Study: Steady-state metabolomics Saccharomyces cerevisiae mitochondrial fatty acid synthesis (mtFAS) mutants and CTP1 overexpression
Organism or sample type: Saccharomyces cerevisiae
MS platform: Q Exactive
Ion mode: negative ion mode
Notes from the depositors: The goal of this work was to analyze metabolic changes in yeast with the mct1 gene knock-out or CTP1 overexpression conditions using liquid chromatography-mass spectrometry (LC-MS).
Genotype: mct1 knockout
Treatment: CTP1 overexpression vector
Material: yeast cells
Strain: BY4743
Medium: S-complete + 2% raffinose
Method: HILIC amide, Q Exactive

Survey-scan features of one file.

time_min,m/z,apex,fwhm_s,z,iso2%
2.34,473.218,1.8e6,6,-,-
2.35,333.111,5.7e6,2,1,28
2.35,136.892,3.0e6,3,-,-
2.37,145.060,1.2e6,19,-,-
2.38,110.073,1.5e6,10,-,-
2.39,95.062,1.3e6,3,-,-
2.40,146.073,8.9e6,19,-,-
2.40,173.083,7.7e6,19,-,-
2.40,185.083,6.3e6,20,-,-
2.40,82.030,6.0e6,2,-,-
2.40,82.041,5.2e6,3,-,-
2.40,81.046,4.3e6,8,-,-
2.40,131.045,3.2e6,2,-,-
2.40,132.061,2.9e6,5,-,-
2.40,121.028,2.6e6,1,-,-
2.40,170.073,2.4e6,18,-,-
2.40,120.061,1.6e6,12,-,-
2.40,297.147,1.5e6,5,-,-
2.40,103.031,1.4e6,18,-,-
2.40,297.143,1.5e6,3,-,-
2.40,120.044,1.3e6,4,-,-
2.41,449.150,3.0e6,11,-,-
2.41,333.111,5.4e6,1,-,-
2.41,135.971,2.8e6,1,-,-
2.41,275.069,1.9e6,2,-,-
2.41,335.108,1.7e6,5,-,-
2.41,116.051,1.5e6,5,-,-
2.43,82.030,5.2e6,1,-,-
2.43,134.047,1.5e6,3,-,-
2.44,82.041,5.4e6,2,-,-
2.44,106.045,2.4e6,2,-,-
2.45,151.099,1.4e6,6,-,-
2.45,202.110,1.4e6,3,-,-
2.45,81.046,3.9e6,4,-,-
2.45,123.068,1.5e6,16,-,-
2.46,82.030,5.5e6,4,-,-
2.49,255.233,2.5e6,7,-,-
2.49,283.264,1.7e6,6,-,-
2.49,134.047,1.5e6,2,-,-
2.49,569.274,3.3e6,5,1,-
2.49,96.964,2.2e6,15,-,-
2.51,124.015,3.9e6,1,-,-
2.51,101.000,3.1e6,1,-,-
2.51,103.018,1.4e6,1,-,-
2.53,134.895,2.8e6,2,-,-
2.53,134.047,1.8e6,2,-,-
2.54,176.998,2.4e6,4,-,-
2.54,159.103,1.4e6,4,-,-
2.55,82.041,4.7e6,4,-,-
2.56,134.047,2.2e6,1,-,-
2.56,552.331,2.1e6,3,-,-
2.56,172.992,1.9e6,7,-,-
2.56,299.140,1.9e6,2,-,-
2.56,357.156,1.8e6,4,-,-
2.56,297.143,1.3e6,1,-,-
2.57,99.020,5.5e6,6,-,-
2.57,101.000,2.8e6,2,-,-
2.57,97.005,3.6e6,1,-,-
2.57,82.030,3.4e6,3,-,-
2.57,102.010,2.8e6,5,-,-
2.57,171.032,2.4e6,5,-,-
2.57,77.014,2.3e6,5,-,-
2.57,108.034,2.0e6,8,-,-
2.57,170.047,8.2e6,4,-,-
2.57,158.056,3.3e6,9,-,-
2.57,128.013,1.3e6,2,-,-
2.57,113.000,1.3e6,9,-,-
2.58,343.140,7.2e6,2,1,-
2.58,333.111,4.0e6,2,1,-
2.58,134.047,2.5e6,2,-,-
2.58,164.083,1.5e6,3,-,-
2.58,149.084,1.4e6,2,-,-
2.58,133.057,1.3e6,5,-,-
2.59,182.047,1.0e7,4,-,-
2.59,238.085,5.8e6,2,-,-
2.59,135.032,5.5e6,15,-,-
2.59,197.058,4.1e6,8,-,-
2.59,160.063,4.0e6,17,-,-
2.59,181.052,3.9e6,13,-,-
2.59,250.085,3.6e6,3,-,-
2.59,276.100,3.0e6,2,-,-
2.59,249.089,3.0e6,4,-,-
2.59,208.063,3.0e6,4,-,-
2.59,221.058,2.8e6,1,-,-
2.59,277.095,2.0e6,4,-,-
2.59,224.058,1.9e6,4,-,-
2.59,247.074,1.4e6,2,-,-
2.59,261.089,1.3e6,1,-,-
2.59,330.122,1.3e6,3,-,-
2.60,104.026,4.5e6,9,-,-
2.60,135.945,2.6e6,10,-,-
2.60,114.010,2.5e6,3,-,-
2.60,152.003,1.3e6,8,-,-
2.60,84.029,2.7e6,12,-,-
2.60,82.030,2.5e6,1,-,-
2.61,132.040,6.0e6,4,-,-
2.61,212.077,1.3e6,13,-,-
2.61,187.134,1.3e6,5,-,-
2.61,89.015,1.0e7,5,1,13
2.61,147.032,9.6e6,5,-,-
